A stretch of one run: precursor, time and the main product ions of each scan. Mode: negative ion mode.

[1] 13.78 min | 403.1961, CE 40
strong (>30%): 321.1925 303.1823 302.2742 76.9703
medium (5-30%): 156.9440 302.3109 172.9264

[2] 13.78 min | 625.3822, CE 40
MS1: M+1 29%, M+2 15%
strong (>30%): 381.1596 363.1512
medium (5-30%): 625.3810 302.2864 365.1311 438.4918 114.8474 527.0278 189.2449 80.0454

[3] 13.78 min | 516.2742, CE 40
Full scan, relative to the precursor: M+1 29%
strong (>30%): 516.2786 180.9722 393.2255 175.0182 143.1568 186.0057 129.8870 222.0211 354.7249

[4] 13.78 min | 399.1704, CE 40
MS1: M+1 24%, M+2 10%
strong (>30%): 154.9478
medium (5-30%): 399.1703 172.9582

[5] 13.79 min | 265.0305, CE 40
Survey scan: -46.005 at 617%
strong (>30%): 133.0096 96.9604
medium (5-30%): 131.0142 265.0323 221.0242 247.0204 245.0236 202.9577 219.2108
weak (<5%): 160.1252

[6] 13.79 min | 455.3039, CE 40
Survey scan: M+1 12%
strong (>30%): 455.3060 302.2990 369.2916
medium (5-30%): 399.4033 71.9564

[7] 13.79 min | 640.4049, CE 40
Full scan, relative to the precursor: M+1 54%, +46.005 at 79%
strong (>30%): 640.3989 396.1762 302.3048 419.1846 388.0179 119.1455 358.8058

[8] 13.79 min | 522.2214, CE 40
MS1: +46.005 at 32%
strong (>30%): 302.2928 504.2084
medium (5-30%): 61.9816 116.9801 155.1412 337.3160

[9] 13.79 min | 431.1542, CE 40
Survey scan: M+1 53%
strong (>30%): 160.9361 116.9290 142.9255 302.3004 343.1388
medium (5-30%): 387.1476 246.1927 401.0168 240.2272

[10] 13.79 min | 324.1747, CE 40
strong (>30%): 306.1584
medium (5-30%): 78.9675 76.9704 77.9696 73.0612 288.1529

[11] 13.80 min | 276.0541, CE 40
strong (>30%): 131.0140 130.0178 276.0551 145.0299
medium (5-30%): 232.0470 144.0335 258.0447 142.9252 233.0446 261.8631 52.9958 64.9293

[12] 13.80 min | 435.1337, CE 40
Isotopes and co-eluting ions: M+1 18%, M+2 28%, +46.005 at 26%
strong (>30%): 435.1319 302.3115 90.9971 64.0927

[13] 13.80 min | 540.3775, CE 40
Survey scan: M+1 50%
strong (>30%): 540.3760 302.2974
medium (5-30%): 122.0725 166.0975 234.7611 384.4458 65.9269

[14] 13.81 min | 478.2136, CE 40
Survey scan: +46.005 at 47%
strong (>30%): 478.2142 456.9214 123.0064 333.0420

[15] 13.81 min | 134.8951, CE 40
strong (>30%): 134.8950
medium (5-30%): 99.9261
weak (<5%): 120.9770 117.9188

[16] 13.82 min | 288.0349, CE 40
strong (>30%): 288.0348
medium (5-30%): 90.8155 70.1487 70.0078

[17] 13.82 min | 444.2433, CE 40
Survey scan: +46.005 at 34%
strong (>30%): 444.2455
medium (5-30%): 302.2835 397.1589 200.1705 345.7752 329.8605

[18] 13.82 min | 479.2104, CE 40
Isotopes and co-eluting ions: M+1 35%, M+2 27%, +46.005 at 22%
strong (>30%): 479.2106
medium (5-30%): 116.9293 50.0408 254.7804

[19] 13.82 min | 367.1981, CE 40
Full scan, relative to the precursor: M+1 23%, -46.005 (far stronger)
strong (>30%): 302.2962 129.8893 98.9619 209.7660

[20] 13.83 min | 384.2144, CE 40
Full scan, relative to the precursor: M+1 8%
strong (>30%): 59.0140
medium (5-30%): 60.0173 324.1944 302.2822

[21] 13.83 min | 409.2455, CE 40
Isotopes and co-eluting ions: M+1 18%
strong (>30%): 59.0142 302.3023 139.1346
medium (5-30%): 59.0442

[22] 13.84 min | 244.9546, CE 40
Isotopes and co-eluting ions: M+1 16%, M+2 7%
strong (>30%): 142.9252 244.9551
medium (5-30%): 143.9257

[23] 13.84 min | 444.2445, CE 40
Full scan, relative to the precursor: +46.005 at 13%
strong (>30%): 444.2436
medium (5-30%): 302.2939 188.0102 328.3021

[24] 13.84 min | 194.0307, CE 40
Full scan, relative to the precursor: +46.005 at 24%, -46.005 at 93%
strong (>30%): 130.0178 59.0140 133.0094 191.0303

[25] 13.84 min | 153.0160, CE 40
strong (>30%): 133.0097
medium (5-30%): 153.0163 90.2080
weak (<5%): 67.4291 67.4248 124.3981 85.0486 69.2407

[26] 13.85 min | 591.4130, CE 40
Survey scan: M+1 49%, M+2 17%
strong (>30%): 269.2130 348.0471 358.6501 113.0251

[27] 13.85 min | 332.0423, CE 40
strong (>30%): 314.0310 332.0399 142.9255 222.9111 101.1337 80.9634

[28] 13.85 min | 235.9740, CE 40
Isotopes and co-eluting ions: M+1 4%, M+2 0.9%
strong (>30%): 59.0140
medium (5-30%): 191.9846 235.9739

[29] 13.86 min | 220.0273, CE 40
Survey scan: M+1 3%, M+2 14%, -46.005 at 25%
strong (>30%): 220.0272
medium (5-30%): 89.0026
weak (<5%): 88.0058 87.0066 143.9256 202.0173 118.9259 55.0066 202.8515

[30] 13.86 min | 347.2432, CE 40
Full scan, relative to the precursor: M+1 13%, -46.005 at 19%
strong (>30%): 302.2859 142.9251 197.0172 80.9634 172.9383 70.9442 288.7323 165.1344 118.1106 149.1191

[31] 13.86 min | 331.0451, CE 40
strong (>30%): 142.9250 331.0434 313.0347 302.2990
medium (5-30%): 202.9689

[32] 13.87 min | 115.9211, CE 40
strong (>30%): 115.9209 99.9260

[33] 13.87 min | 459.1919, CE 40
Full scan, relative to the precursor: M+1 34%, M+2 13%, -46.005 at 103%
strong (>30%): 154.9477 399.1703
medium (5-30%): 214.9135 74.0115 79.0106

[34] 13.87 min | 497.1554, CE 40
strong (>30%): 437.1318
medium (5-30%): 302.2842 243.8650 241.8867 393.1424

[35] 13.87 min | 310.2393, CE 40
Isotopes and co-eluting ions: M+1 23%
strong (>30%): 183.0125 197.0283 310.2408
medium (5-30%): 302.2893 79.9577 199.8521 216.0101
weak (<5%): 263.9165 80.9652 108.9937

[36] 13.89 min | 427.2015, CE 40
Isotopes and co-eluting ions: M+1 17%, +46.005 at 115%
strong (>30%): 182.9788 168.9636
medium (5-30%): 395.1750 427.2027 154.9487 135.8716 86.9831

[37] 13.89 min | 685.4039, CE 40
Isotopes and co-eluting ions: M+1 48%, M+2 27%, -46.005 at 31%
strong (>30%): 381.1587 302.2748 625.3849 302.3152 363.1499
medium (5-30%): 82.0111

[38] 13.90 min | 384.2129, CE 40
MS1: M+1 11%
strong (>30%): 59.0140
medium (5-30%): 60.0173 324.1931 302.2797 235.9738 366.1312 93.8673

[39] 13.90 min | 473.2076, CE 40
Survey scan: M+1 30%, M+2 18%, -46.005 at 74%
strong (>30%): 302.2789 302.3205 383.1597 168.9645 423.1109 151.8215
medium (5-30%): 95.9912 148.8789

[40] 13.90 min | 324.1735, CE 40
strong (>30%): 306.1601
medium (5-30%): 78.9670 302.2904 288.1535

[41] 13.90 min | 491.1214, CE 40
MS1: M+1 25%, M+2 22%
strong (>30%): 491.1239 302.3131 302.2781 328.0296 289.7975 277.1555

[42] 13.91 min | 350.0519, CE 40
strong (>30%): 302.3020 218.0317
medium (5-30%): 115.0541 122.1502 86.9621

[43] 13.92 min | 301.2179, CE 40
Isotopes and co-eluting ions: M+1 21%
strong (>30%): 257.2288 301.2163 203.1817 199.8518 283.9398

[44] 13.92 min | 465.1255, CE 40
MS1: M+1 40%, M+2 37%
strong (>30%): 465.1258 116.9288 421.1179 302.2888
medium (5-30%): 251.9218 208.9512 142.9256 59.0141 219.1962 116.9208

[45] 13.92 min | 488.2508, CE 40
strong (>30%): 488.2490 130.0172 357.2252 131.0138 444.2377 60.9200 56.9104

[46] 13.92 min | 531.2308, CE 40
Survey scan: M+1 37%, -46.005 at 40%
strong (>30%): 185.8894 452.3185 65.0964 149.1210 417.2822

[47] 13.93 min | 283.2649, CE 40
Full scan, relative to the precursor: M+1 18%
strong (>30%): 283.2647
weak (<5%): 283.2324 283.3583 283.1918

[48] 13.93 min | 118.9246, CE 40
strong (>30%): 118.9245
weak (<5%): 101.9240 99.9259 102.9304 110.9398

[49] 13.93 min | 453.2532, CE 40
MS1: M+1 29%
strong (>30%): 59.0138 302.2754 393.2294
medium (5-30%): 76.0830 129.8903 315.9053

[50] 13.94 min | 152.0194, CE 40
strong (>30%): 132.0132 133.0094
medium (5-30%): 152.0197 149.1112 73.0632 103.9355

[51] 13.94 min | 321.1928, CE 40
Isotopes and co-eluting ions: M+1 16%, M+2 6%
strong (>30%): 321.1927 76.9703 303.1822
medium (5-30%): 94.9809 150.9892 287.1513 305.1617
weak (<5%): 134.9943 74.9910 152.9686 136.9734 304.1845

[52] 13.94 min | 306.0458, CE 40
strong (>30%): 174.0242 288.0350 175.0206 306.0460
medium (5-30%): 131.0142 130.0180 262.0385 244.0273 101.1249 191.9401 67.1006

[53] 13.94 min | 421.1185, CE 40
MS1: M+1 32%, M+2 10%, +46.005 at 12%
strong (>30%): 421.1187 251.9226
medium (5-30%): 237.8705 233.9112 302.2772 236.8617 234.9195 261.9421 406.0952 99.9260 177.9024 236.8990 148.1592
weak (<5%): 193.9162

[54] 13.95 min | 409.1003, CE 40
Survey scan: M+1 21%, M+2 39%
strong (>30%): 116.9289 180.8909 115.9211
medium (5-30%): 329.1437 409.0980 100.9339
weak (<5%): 59.0140

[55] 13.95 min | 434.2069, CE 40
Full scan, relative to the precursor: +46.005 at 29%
strong (>30%): 434.2074 302.3068 302.2733 264.9796 226.9314

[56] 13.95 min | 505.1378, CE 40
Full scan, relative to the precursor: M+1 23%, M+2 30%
strong (>30%): 505.1387 302.2818 302.3147 58.9864 379.7799 214.2702 89.8663

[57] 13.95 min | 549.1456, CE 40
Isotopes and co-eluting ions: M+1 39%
strong (>30%): 142.9250 549.1434 302.2798
medium (5-30%): 504.0254 92.9753 86.9002

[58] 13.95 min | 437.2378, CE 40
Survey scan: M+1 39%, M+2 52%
strong (>30%): 302.2814 309.1763 96.9608 432.3742 332.6946 410.1111 130.8283 410.1814 58.0624

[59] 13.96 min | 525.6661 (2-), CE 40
strong (>30%): 78.9594 134.0474
medium (5-30%): 158.9260 223.2411 129.8964 323.6820 529.0063 108.0034

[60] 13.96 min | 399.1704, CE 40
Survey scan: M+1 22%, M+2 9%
strong (>30%): 154.9478
medium (5-30%): 399.1701 172.9583

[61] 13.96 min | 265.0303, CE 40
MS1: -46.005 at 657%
strong (>30%): 133.0094 265.0316
medium (5-30%): 131.0141 221.0243 96.9604 247.0217 142.9257 61.9273 53.0016

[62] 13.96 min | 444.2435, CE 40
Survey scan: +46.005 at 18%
strong (>30%): 444.2450
medium (5-30%): 302.2900 328.9315 235.1797 57.9266

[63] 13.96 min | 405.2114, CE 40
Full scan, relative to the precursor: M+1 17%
strong (>30%): 405.2115 68.9244 135.9871 292.2404

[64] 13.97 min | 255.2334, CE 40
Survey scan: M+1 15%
strong (>30%): 255.2337
weak (<5%): 63.8081

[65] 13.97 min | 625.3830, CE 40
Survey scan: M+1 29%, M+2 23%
strong (>30%): 381.1604
medium (5-30%): 363.1492 625.3796 210.1408 210.9565
weak (<5%): 365.1277 323.8069 212.9353 136.1654 80.9660 143.9102 129.9549

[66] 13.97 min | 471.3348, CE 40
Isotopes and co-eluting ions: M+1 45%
strong (>30%): 282.2234 471.3345 226.9875 381.1599
medium (5-30%): 208.9760 210.9564 363.1491 302.3021 142.9262 344.8656 395.7340

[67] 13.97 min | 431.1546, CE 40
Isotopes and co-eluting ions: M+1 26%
strong (>30%): 116.9288 160.9361 142.9251 431.1556 302.2863
medium (5-30%): 343.1393 101.1285 154.8325 261.7779 143.0858 251.1863

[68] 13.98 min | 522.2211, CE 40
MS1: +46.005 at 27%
strong (>30%): 504.2102 116.9287 302.2884 337.8623

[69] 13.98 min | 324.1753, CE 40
strong (>30%): 306.1592
medium (5-30%): 78.9669 76.9704 288.1517 152.9686 250.9653 160.8107 94.9814 97.0376

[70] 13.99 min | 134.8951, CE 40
strong (>30%): 134.8950
medium (5-30%): 99.9261
weak (<5%): 120.9775 105.0754

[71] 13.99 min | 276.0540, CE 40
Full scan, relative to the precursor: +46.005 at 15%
strong (>30%): 131.0143 130.0179 276.0554
medium (5-30%): 232.0472 145.0297 144.0335 258.0437 142.9252 149.1254 57.9789 177.2294 73.0713

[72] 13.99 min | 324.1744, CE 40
strong (>30%): 306.1595 324.1782
medium (5-30%): 76.9704 288.1531 78.9672 302.3046 152.9681

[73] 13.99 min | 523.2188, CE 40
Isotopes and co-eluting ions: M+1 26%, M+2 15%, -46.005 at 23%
strong (>30%): 505.2094 302.3173 116.9297 302.2820 341.9836 101.1324 462.0291
medium (5-30%): 100.0807

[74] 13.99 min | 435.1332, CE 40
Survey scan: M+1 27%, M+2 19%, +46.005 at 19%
strong (>30%): 435.1317
medium (5-30%): 302.3019 60.9952 331.1747 69.9488 144.9355 311.8866 69.0079

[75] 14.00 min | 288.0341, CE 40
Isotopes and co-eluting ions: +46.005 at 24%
strong (>30%): 288.0348
medium (5-30%): 168.0997 149.9911 250.0777 202.9817

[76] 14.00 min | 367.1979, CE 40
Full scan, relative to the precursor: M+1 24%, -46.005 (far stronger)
strong (>30%): 302.2976 225.5388 86.9907 98.4155 50.2251

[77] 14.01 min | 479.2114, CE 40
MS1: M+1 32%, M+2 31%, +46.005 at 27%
strong (>30%): 479.2103 302.2974
medium (5-30%): 331.3040 116.9290 435.1350 185.2244

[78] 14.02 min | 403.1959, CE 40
strong (>30%): 321.1930
medium (5-30%): 76.9703 303.1840 312.7720 302.2910 149.1206 209.9426

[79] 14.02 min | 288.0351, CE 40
strong (>30%): 288.0358
medium (5-30%): 277.1105 151.0437 96.0287

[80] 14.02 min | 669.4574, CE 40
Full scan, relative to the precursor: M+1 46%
strong (>30%): 302.2837 669.4482 302.3227 630.5981 73.0694
medium (5-30%): 135.1327 82.8739

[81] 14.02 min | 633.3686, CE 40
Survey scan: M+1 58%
strong (>30%): 302.3069 283.2521 69.0356 136.8862

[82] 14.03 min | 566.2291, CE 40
strong (>30%): 152.9965 85.8706 548.2086 56.4311 104.4017 88.4875 138.4986 50.1547

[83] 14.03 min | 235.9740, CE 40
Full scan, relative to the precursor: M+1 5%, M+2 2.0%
strong (>30%): 59.0140
medium (5-30%): 191.9844 235.9741

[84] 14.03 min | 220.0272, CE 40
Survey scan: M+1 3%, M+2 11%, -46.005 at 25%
strong (>30%): 220.0271
medium (5-30%): 89.0025
weak (<5%): 88.0060 202.0167 143.9255 176.0190 117.9288 87.0069 202.8495 197.2022

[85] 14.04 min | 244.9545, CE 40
strong (>30%): 142.9252 244.9553
medium (5-30%): 143.9258

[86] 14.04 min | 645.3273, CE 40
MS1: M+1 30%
strong (>30%): 311.1685
medium (5-30%): 183.0121 302.2766 302.3116 645.3265 556.6148 148.1888

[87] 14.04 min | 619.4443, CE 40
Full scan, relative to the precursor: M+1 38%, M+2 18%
strong (>30%): 297.2439 302.2874
medium (5-30%): 78.9593 560.6706 178.0845 427.4149

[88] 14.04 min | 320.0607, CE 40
strong (>30%): 76.9702 303.1821 302.2911
medium (5-30%): 94.9809 175.0216 150.9895 171.1313 279.9943 173.8666 213.2324 108.0626

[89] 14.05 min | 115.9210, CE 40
strong (>30%): 115.9209 99.9260

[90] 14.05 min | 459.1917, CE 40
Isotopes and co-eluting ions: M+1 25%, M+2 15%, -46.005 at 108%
strong (>30%): 154.9477
medium (5-30%): 214.9138 399.1695 172.9566 292.9009 113.1168 87.0414 67.9903

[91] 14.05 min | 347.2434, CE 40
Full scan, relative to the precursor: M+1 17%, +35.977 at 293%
strong (>30%): 99.9264 302.2763 94.9251 304.2203 142.9255 53.0698

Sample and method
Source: Mus musculus
Mass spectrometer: Thermo Q Exactive HF hybrid Orbitrap
Material: anterior cingulate cortex
Genotype: wild type
Strain: FVB129 (wild-type control for FMR1)
Sample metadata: sample source: Anterior Cingulate Cortex; treatment: WT; chromatography: Reversed phase; Thermo Hypersil GOLD aQ (100 x 2.1mm,1.9um)
Dataset: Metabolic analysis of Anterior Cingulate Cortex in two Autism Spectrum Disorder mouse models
